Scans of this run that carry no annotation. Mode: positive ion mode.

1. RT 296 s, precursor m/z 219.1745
|mz|abundance|
|---:|---:|
|150.951|100|
|196.956|85|
|134.956|74|
|152.966|68|
|159.006|57|
|168.961|56|
|178.945|42|
|219.175|32|
|133.959|23|
|61.011|15|
|195.959|15|
|79.021|13|
|192.961|11|
|151.970|9|
|147.154|7|
|193.992|6|
|90.948|6|
|121.850|6|
|80.024|5|

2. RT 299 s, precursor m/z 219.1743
|mz|abundance|
|---:|---:|
|196.956|100|
|150.951|100|
|134.956|77|
|152.966|76|
|168.961|63|
|159.006|62|
|178.946|56|
|219.173|33|
|133.959|22|
|61.011|16|
|195.959|12|
|79.022|11|
|177.948|9|
|142.824|7|
|200.999|6|
|124.926|6|
|149.956|6|
|57.936|5|

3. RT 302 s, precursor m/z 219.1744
|mz|abundance|
|---:|---:|
|150.951|100|
|196.956|87|
|152.966|71|
|134.956|69|
|168.962|57|
|159.006|45|
|178.946|37|
|219.174|23|
|61.011|18|
|133.959|16|
|195.959|11|
|151.970|9|
|79.022|8|
|192.962|8|
|203.036|7|
|90.948|6|
|163.978|5|
|138.819|5|
|85.980|5|

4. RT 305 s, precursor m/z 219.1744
|mz|abundance|
|---:|---:|
|196.956|100|
|150.951|77|
|134.956|65|
|152.967|57|
|159.006|56|
|168.961|46|
|178.945|44|
|219.174|25|
|133.959|18|
|61.011|17|
|195.959|15|
|79.021|10|
|192.962|8|

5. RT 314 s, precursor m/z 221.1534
|mz|abundance|
|---:|---:|
|152.952|100|
|170.962|85|
|154.967|51|
|198.957|49|
|79.021|17|
|122.941|15|
|111.080|12|
|216.966|12|
|197.959|12|
|156.946|12|
|61.011|11|
|151.951|9|
|172.977|8|
|135.956|8|
|206.191|8|
|169.962|8|
|168.961|7|
|134.956|7|
|161.001|7|
|97.047|6|
|57.080|6|
|66.029|6|
|62.019|6|
|72.022|5|

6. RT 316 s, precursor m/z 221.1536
|mz|abundance|
|---:|---:|
|152.952|100|
|170.962|71|
|198.957|48|
|154.967|40|
|156.946|20|
|79.022|17|
|122.941|17|
|134.956|12|
|153.969|12|
|61.011|11|
|221.153|11|
|197.958|11|
|111.080|9|
|135.958|7|
|193.962|7|
|187.205|7|
|179.947|7|
|158.058|7|
|150.950|6|
|83.955|6|

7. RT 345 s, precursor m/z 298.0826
|mz|abundance|
|---:|---:|
|284.031|100|
|267.998|46|
|91.058|33|
|73.047|16|
|192.962|15|
|226.043|13|
|237.960|13|
|282.052|11|
|283.031|11|
|266.998|10|
|92.057|7|
|247.293|7|
|74.047|7|

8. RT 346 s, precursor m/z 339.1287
|mz|abundance|
|---:|---:|
|300.062|100|
|228.041|36|
|284.030|32|
|227.040|28|
|91.057|24|
|299.062|14|
|226.043|14|
|268.000|14|
|225.043|9|
|339.129|9|
|73.047|8|
|266.999|5|
|316.090|5|
|283.029|4|
|93.055|4|
|166.086|4|

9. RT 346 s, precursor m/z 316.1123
|mz|abundance|
|---:|---:|
|302.060|100|
|300.062|48|
|286.029|34|
|269.997|19|
|91.058|17|
|301.060|14|
|284.032|11|
|73.047|7|
|267.998|7|
|268.997|6|
|93.054|5|
|285.028|5|
|92.057|5|
|226.043|4|
|282.054|4|

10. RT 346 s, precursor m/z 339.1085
|mz|abundance|
|---:|---:|
|300.062|100|
|227.040|33|
|284.030|29|
|91.058|28|
|228.040|27|
|299.061|17|
|226.043|16|
|267.998|15|
|73.047|10|
|225.043|9|
|229.018|7|
|92.057|6|
|298.102|5|
|283.030|5|
|266.998|5|
|282.052|5|
|93.054|4|

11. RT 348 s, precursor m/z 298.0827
|mz|abundance|
|---:|---:|
|284.031|100|
|267.999|44|
|91.058|36|
|192.962|26|
|237.960|14|
|73.047|13|
|283.032|11|
|267.000|8|

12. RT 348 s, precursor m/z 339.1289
|mz|abundance|
|---:|---:|
|300.062|100|
|284.030|28|
|228.041|28|
|227.040|27|
|91.058|20|
|226.044|18|
|268.001|11|
|299.062|10|
|144.081|7|
|93.054|7|
|225.042|6|
|73.919|6|
|220.113|6|
|115.848|6|
|166.087|6|
|60.033|5|

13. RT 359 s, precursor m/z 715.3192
|mz|abundance|
|---:|---:|
|637.304|100|
|581.241|60|
|79.022|39|
|337.024|33|
|525.181|31|
|57.071|20|
|393.086|12|
|147.116|10|
|83.050|10|
|469.116|6|
|239.047|5|
|266.844|4|
|113.088|4|

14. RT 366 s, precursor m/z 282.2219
|mz|abundance|
|---:|---:|
|282.221|100|
|180.984|19|
|134.096|13|
|84.960|13|
|162.973|7|
|231.899|6|
|198.994|4|
|211.134|4|
|92.012|4|
|208.883|4|
|225.113|4|
|211.061|3|
|89.971|3|

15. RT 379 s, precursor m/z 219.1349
|mz|abundance|
|---:|---:|
|150.951|100|
|196.956|99|
|152.966|77|
|134.956|71|
|168.961|63|
|178.946|49|
|133.959|17|
|79.022|12|
|61.011|11|
|195.959|8|
|219.137|7|
|136.086|6|
|125.961|5|
|72.937|5|
|110.071|5|
|149.954|5|
|192.961|4|

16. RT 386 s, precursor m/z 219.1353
|mz|abundance|
|---:|---:|
|196.956|100|
|150.951|90|
|152.967|71|
|134.956|69|
|168.962|50|
|178.946|49|
|133.959|19|
|79.022|12|
|61.011|9|
|195.959|8|
|151.970|7|
|136.087|7|
|219.136|7|
|137.082|5|
|72.938|5|
|192.962|4|
|89.940|4|

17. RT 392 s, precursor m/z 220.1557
|mz|abundance|
|---:|---:|
|150.951|100|
|196.956|85|
|134.956|76|
|152.967|70|
|168.962|50|
|178.946|50|
|79.022|10|
|61.011|10|
|90.948|7|
|72.938|5|
|220.156|5|

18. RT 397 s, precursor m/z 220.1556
|mz|abundance|
|---:|---:|
|150.951|100|
|196.956|91|
|152.967|76|
|134.956|74|
|168.961|52|
|178.946|51|
|79.022|11|
|61.011|11|
|90.948|5|
|72.938|5|
|220.157|5|

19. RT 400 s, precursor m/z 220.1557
|mz|abundance|
|---:|---:|
|150.951|100|
|196.956|83|
|134.956|75|
|152.967|71|
|178.946|48|
|168.961|48|
|79.022|10|
|61.011|9|
|90.948|7|
|72.937|5|
|220.155|5|

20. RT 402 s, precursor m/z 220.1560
|mz|abundance|
|---:|---:|
|150.951|100|
|196.957|99|
|134.956|76|
|152.967|73|
|178.946|54|
|168.962|53|
|79.022|11|
|61.011|10|
|220.156|6|
|90.948|6|
|72.938|5|

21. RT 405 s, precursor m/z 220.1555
|mz|abundance|
|---:|---:|
|150.951|100|
|196.956|83|
|152.967|71|
|134.956|71|
|168.962|49|
|178.946|43|
|61.011|9|
|79.022|8|
|90.948|6|
|72.938|6|
|220.156|4|

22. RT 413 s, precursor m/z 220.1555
|mz|abundance|
|---:|---:|
|150.951|100|
|196.956|85|
|152.966|74|
|134.956|74|
|168.961|51|
|178.946|45|
|79.022|11|
|61.011|8|
|220.156|7|
|90.948|5|
|72.937|4|
|89.940|4|
|136.087|4|
|177.113|4|

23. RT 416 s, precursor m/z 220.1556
|mz|abundance|
|---:|---:|
|150.951|100|
|196.956|83|
|152.967|77|
|134.956|77|
|168.961|57|
|178.946|53|
|79.022|11|
|220.156|10|
|61.011|9|
|90.948|7|
|72.938|5|
|177.113|5|
|179.093|4|

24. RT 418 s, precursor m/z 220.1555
|mz|abundance|
|---:|---:|
|150.951|100|
|196.956|89|
|152.967|74|
|134.956|71|
|168.962|58|
|178.946|48|
|220.156|11|
|61.011|10|
|79.022|8|
|90.948|6|
|72.938|6|
|136.087|5|
|111.092|5|
|177.114|5|
|179.093|5|
|137.082|4|

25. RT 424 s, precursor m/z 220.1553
|mz|abundance|
|---:|---:|
|150.951|100|
|196.956|97|
|134.956|75|
|152.966|75|
|168.961|54|
|178.946|51|
|220.156|15|
|79.021|10|
|61.011|10|
|111.091|9|
|136.086|7|
|109.076|6|
|112.087|6|
|137.082|6|
|179.092|5|
|72.938|5|
|177.113|5|
|90.948|5|
|110.071|5|
|138.102|4|
|125.961|4|

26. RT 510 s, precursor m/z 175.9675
|mz|abundance|
|---:|---:|
|84.960|100|
|116.972|75|
|155.975|41|
|150.951|40|
|152.966|39|
|168.962|34|
|116.005|33|
|134.956|27|
|79.022|26|
|122.941|25|
|102.970|24|
|113.964|23|
|153.959|23|
|143.996|21|
|68.943|20|
|131.974|19|
|159.969|17|
|161.969|15|
|141.958|14|
|125.002|14|
|117.980|14|
|61.011|13|
|72.938|13|
|140.951|12|
|125.964|11|
|139.988|11|
|143.975|10|
|126.972|10|
|56.965|9|
|143.941|8|
|90.948|7|
|120.980|7|
|162.007|7|
|120.941|7|
|160.972|6|
|170.963|6|

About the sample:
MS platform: LTQ Orbitrap
Preparation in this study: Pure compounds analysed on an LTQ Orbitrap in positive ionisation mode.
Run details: run type: standard; method: LTQ Orbitrap, positive mode; material: pure plant-derived natural compound
Data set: MSMS-Chooser-[PF021361-STds]
